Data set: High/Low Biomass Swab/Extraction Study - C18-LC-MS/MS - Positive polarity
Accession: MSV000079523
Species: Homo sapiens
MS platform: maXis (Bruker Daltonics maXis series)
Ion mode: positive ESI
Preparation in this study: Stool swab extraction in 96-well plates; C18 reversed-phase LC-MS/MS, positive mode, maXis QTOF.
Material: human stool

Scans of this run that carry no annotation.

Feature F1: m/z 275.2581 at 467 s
mass=153.129;height=52
mass=163.050;height=28
mass=171.132;height=37
mass=175.116;height=49
mass=177.166;height=50
mass=189.141;height=39
mass=201.172;height=42
mass=203.083;height=28
mass=216.126;height=65
mass=219.960;height=40
mass=234.156;height=37
mass=235.167;height=22
mass=243.155;height=7
mass=246.121;height=21
mass=254.063;height=63
mass=257.248;height=100
mass=258.251;height=12
mass=259.098;height=28
mass=260.130;height=34
mass=275.255;height=50

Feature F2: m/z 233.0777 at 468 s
mass=87.042;height=37
mass=87.057;height=24
mass=105.031;height=22
mass=133.110;height=32
mass=153.090;height=23
mass=172.096;height=85
mass=172.978;height=30
mass=173.103;height=16
mass=175.108;height=29
mass=179.111;height=27
mass=190.110;height=32
mass=190.132;height=27
mass=197.014;height=6
mass=214.128;height=18
mass=215.130;height=21
mass=217.218;height=21
mass=233.079;height=100

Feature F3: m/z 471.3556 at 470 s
mass=75.942;height=25
mass=95.086;height=55
mass=107.085;height=39
mass=121.101;height=35
mass=133.084;height=37
mass=147.120;height=24
mass=155.106;height=27
mass=187.150;height=24
mass=189.157;height=24
mass=203.150;height=28
mass=207.134;height=47
mass=213.111;height=25
mass=219.167;height=26
mass=225.267;height=24
mass=261.108;height=28
mass=268.120;height=41
mass=329.253;height=26
mass=331.217;height=30
mass=343.120;height=24
mass=365.375;height=24
mass=375.337;height=24
mass=429.266;height=24
mass=429.334;height=24
mass=451.311;height=27
mass=453.338;height=33
mass=454.340;height=26
mass=456.344;height=32
mass=469.356;height=100

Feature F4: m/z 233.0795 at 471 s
mass=87.038;height=20
mass=147.943;height=15
mass=161.066;height=9
mass=163.123;height=15
mass=172.097;height=59
mass=172.122;height=4
mass=173.099;height=4
mass=173.117;height=15
mass=173.185;height=6
mass=186.115;height=12
mass=190.096;height=16
mass=194.114;height=18
mass=203.028;height=13
mass=211.122;height=14
mass=233.077;height=100

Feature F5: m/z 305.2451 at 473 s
mass=101.061;height=26
mass=106.136;height=19
mass=233.818;height=3
mass=270.976;height=21
mass=275.719;height=7
mass=275.908;height=6
mass=287.159;height=10
mass=288.235;height=18
mass=289.096;height=29
mass=289.228;height=30
mass=294.162;height=4
mass=303.146;height=34
mass=305.249;height=100

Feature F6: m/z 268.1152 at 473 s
mass=83.083;height=29
mass=101.059;height=56
mass=108.075;height=24
mass=131.083;height=17
mass=149.133;height=19
mass=153.090;height=18
mass=154.132;height=16
mass=165.105;height=22
mass=167.041;height=22
mass=170.015;height=17
mass=172.094;height=25
mass=173.101;height=25
mass=177.884;height=21
mass=186.117;height=61
mass=186.151;height=28
mass=187.131;height=19
mass=196.175;height=25
mass=208.096;height=17
mass=209.110;height=19
mass=221.153;height=17
mass=229.217;height=27
mass=234.198;height=16
mass=240.138;height=25
mass=248.281;height=23
mass=249.147;height=18
mass=249.256;height=30
mass=250.140;height=22
mass=268.117;height=100

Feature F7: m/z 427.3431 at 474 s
mass=95.084;height=8
mass=99.100;height=8
mass=107.083;height=8
mass=109.103;height=10
mass=110.095;height=20
mass=119.085;height=10
mass=121.094;height=8
mass=131.074;height=9
mass=133.084;height=9
mass=141.108;height=8
mass=144.076;height=7
mass=153.105;height=13
mass=166.093;height=9
mass=171.077;height=7
mass=177.126;height=9
mass=185.129;height=9
mass=194.092;height=7
mass=215.165;height=11
mass=253.186;height=8
mass=254.092;height=7
mass=261.263;height=8
mass=271.251;height=9
mass=286.247;height=8
mass=308.264;height=8
mass=358.288;height=7
mass=365.329;height=8
mass=425.284;height=10
mass=427.340;height=100

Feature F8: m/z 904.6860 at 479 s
mass=115.112;height=44
mass=117.090;height=39
mass=249.197;height=37
mass=273.239;height=38
mass=308.962;height=38
mass=315.164;height=46
mass=316.259;height=39
mass=321.321;height=40
mass=401.194;height=44
mass=403.347;height=45
mass=438.285;height=44
mass=439.330;height=38
mass=445.238;height=44
mass=446.365;height=35
mass=458.087;height=59
mass=475.336;height=70
mass=479.206;height=35
mass=493.384;height=36
mass=587.322;height=47
mass=707.981;height=48
mass=761.525;height=37
mass=803.557;height=41
mass=834.583;height=35
mass=865.472;height=35
mass=888.819;height=40
mass=902.557;height=36
mass=902.893;height=40
mass=904.684;height=100

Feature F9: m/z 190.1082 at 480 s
mass=87.042;height=18
mass=124.081;height=26
mass=125.096;height=18
mass=129.940;height=47
mass=130.093;height=58
mass=131.085;height=24
mass=150.101;height=16
mass=151.097;height=25
mass=171.083;height=23
mass=173.075;height=19
mass=190.105;height=100

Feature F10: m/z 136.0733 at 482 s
mass=119.396;height=7
mass=136.075;height=100

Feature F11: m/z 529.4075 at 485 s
mass=111.113;height=5
mass=155.106;height=4
mass=175.148;height=4
mass=177.162;height=5
mass=189.163;height=5
mass=191.131;height=4
mass=193.127;height=5
mass=195.096;height=5
mass=227.126;height=6
mass=244.216;height=5
mass=245.133;height=6
mass=265.866;height=5
mass=289.161;height=5
mass=293.212;height=5
mass=312.274;height=4
mass=313.265;height=5
mass=334.804;height=5
mass=337.110;height=4
mass=338.278;height=5
mass=395.374;height=5
mass=419.242;height=4
mass=467.349;height=5
mass=486.364;height=6
mass=488.408;height=5
mass=492.392;height=4
mass=526.820;height=6
mass=527.375;height=9
mass=529.406;height=100

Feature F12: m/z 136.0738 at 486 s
mass=95.059;height=25
mass=114.909;height=23
mass=119.057;height=21
mass=136.077;height=100
